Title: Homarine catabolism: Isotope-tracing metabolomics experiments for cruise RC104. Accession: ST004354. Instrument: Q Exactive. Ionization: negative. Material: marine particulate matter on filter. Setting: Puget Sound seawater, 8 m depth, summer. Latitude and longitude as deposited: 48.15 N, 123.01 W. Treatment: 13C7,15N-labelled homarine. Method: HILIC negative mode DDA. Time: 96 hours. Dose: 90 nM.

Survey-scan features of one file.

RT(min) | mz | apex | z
1.14 | 171.0666 | 1.1e5 | -
1.14 | 150.0662 | 1.1e5 | -
1.14 | 147.0665 | 9.5e4 | -
1.14 | 95.0237 | 9.1e4 | -
1.14 | 66.0084 | 8.7e4 | -
1.14 | 177.0772 | 7.9e4 | -
1.14 | 108.0190 | 7.5e4 | -
1.14 | 108.0554 | 6.9e4 | -
1.14 | 175.0616 | 6.7e4 | -
1.14 | 135.0664 | 6.4e4 | -
1.14 | 149.0458 | 6.2e4 | -
1.14 | 162.0662 | 6.0e4 | -
1.14 | 189.0773 | 5.6e4 | -
1.14 | 111.0187 | 5.3e4 | -
1.14 | 212.8744 | 5.2e4 | -
1.14 | 125.0344 | 5.0e4 | -
1.14 | 63.9912 | 4.7e4 | -
1.14 | 160.0618 | 4.5e4 | -
1.14 | 137.0344 | 4.4e4 | -
1.14 | 200.0933 | 4.4e4 | -
1.14 | 216.0883 | 4.4e4 | -
1.14 | 172.0618 | 4.0e4 | -
1.14 | 162.0774 | 4.0e4 | -
1.14 | 113.0344 | 3.8e4 | -
1.14 | 146.0349 | 3.8e4 | -
1.14 | 161.0459 | 3.7e4 | -
1.14 | 173.0460 | 3.4e4 | -
1.14 | 187.0617 | 3.3e4 | -
1.14 | 135.0552 | 3.3e4 | -
1.14 | 133.0589 | 3.2e4 | -
1.14 | 123.0187 | 3.2e4 | -
1.14 | 152.0455 | 3.2e4 | -
1.14 | 138.0297 | 3.1e4 | -
1.14 | 139.0502 | 2.8e4 | -
1.14 | 133.0395 | 2.7e4 | -
1.14 | 140.0454 | 2.6e4 | -
1.14 | 225.0886 | 2.6e4 | -
1.14 | 149.0822 | 2.6e4 | -
1.14 | 193.0724 | 2.5e4 | -
1.14 | 150.0298 | 2.4e4 | -
1.14 | 110.0234 | 2.2e4 | -
1.14 | 203.0929 | 2.1e4 | -
1.14 | 99.0550 | 2.0e4 | -
1.14 | 191.0566 | 1.9e4 | -
1.14 | 152.0818 | 1.9e4 | -
1.14 | 188.0568 | 1.8e4 | -
1.14 | 183.0667 | 1.5e4 | -
1.14 | 87.0074 | 1.3e4 | -
1.16 | 101.0343 | 1.6e4 | -
1.16 | 135.0346 | 1.6e4 | -
1.18 | 737.4510 | 2.0e4 | -
1.18 | 355.1872 | 1.8e4 | -
1.18 | 785.4501 | 1.7e4 | -
1.18 | 350.8696 | 1.6e4 | -
1.21 | 334.8958 | 2.7e4 | -
1.25 | 136.8905 | 1.5e4 | -
1.29 | 239.0592 | 1.6e4 | -
1.29 | 297.1527 | 1.5e4 | -
1.31 | 212.0172 | 4.1e4 | -
1.33 | 141.0002 | 6.9e4 | -
1.35 | 61.0166 | 7.0e4 | -
1.35 | 351.0444 | 6.8e4 | -
1.35 | 315.0634 | 3.3e4 | -
1.35 | 211.0618 | 1.5e4 | -
1.38 | 365.0600 | 2.9e4 | -
1.40 | 61.1150 | 8.1e4 | -
1.40 | 301.0477 | 7.3e4 | -
1.40 | 211.2789 | 4.3e4 | -
1.40 | 287.0320 | 3.9e4 | -
1.40 | 253.2169 | 1.9e4 | -
1.40 | 265.1571 | 1.5e4 | -
1.42 | 133.0508 | 7.4e4 | -
1.42 | 161.0822 | 2.8e4 | -
1.42 | 236.0957 | 2.0e4 | -
1.42 | 135.0300 | 1.8e4 | -
1.42 | 84.0190 | 1.7e4 | -
1.42 | 164.0342 | 1.5e4 | -
1.42 | 138.9403 | 1.5e4 | -
1.42 | 353.0096 | 1.3e4 | -
1.42 | 84.0441 | 1.3e4 | -
1.44 | 401.0269 | 1.8e4 | -
1.47 | 219.0852 | 6.4e4 | 2
1.47 | 289.1806 | 5.9e4 | 1
1.47 | 237.0350 | 5.3e4 | -
1.47 | 287.1650 | 2.4e4 | -
1.47 | 325.1288 | 1.7e4 | -
1.47 | 359.2224 | 1.7e4 | -
1.49 | 61.0170 | 3.3e4 | -
1.49 | 200.0933 | 1.5e4 | -
1.51 | 331.1912 | 6.9e4 | 1
1.51 | 291.1964 | 3.2e4 | -
1.51 | 247.1699 | 2.6e4 | -
1.51 | 267.1963 | 2.2e4 | -
1.51 | 589.2317 | 1.9e4 | -
1.53 | 261.1493 | 8.4e4 | 1
1.53 | 303.1598 | 4.4e4 | -
1.53 | 259.1912 | 2.3e4 | -
1.53 | 329.1754 | 2.3e4 | -
1.53 | 162.9814 | 2.2e4 | -
1.53 | 193.1227 | 1.7e4 | -
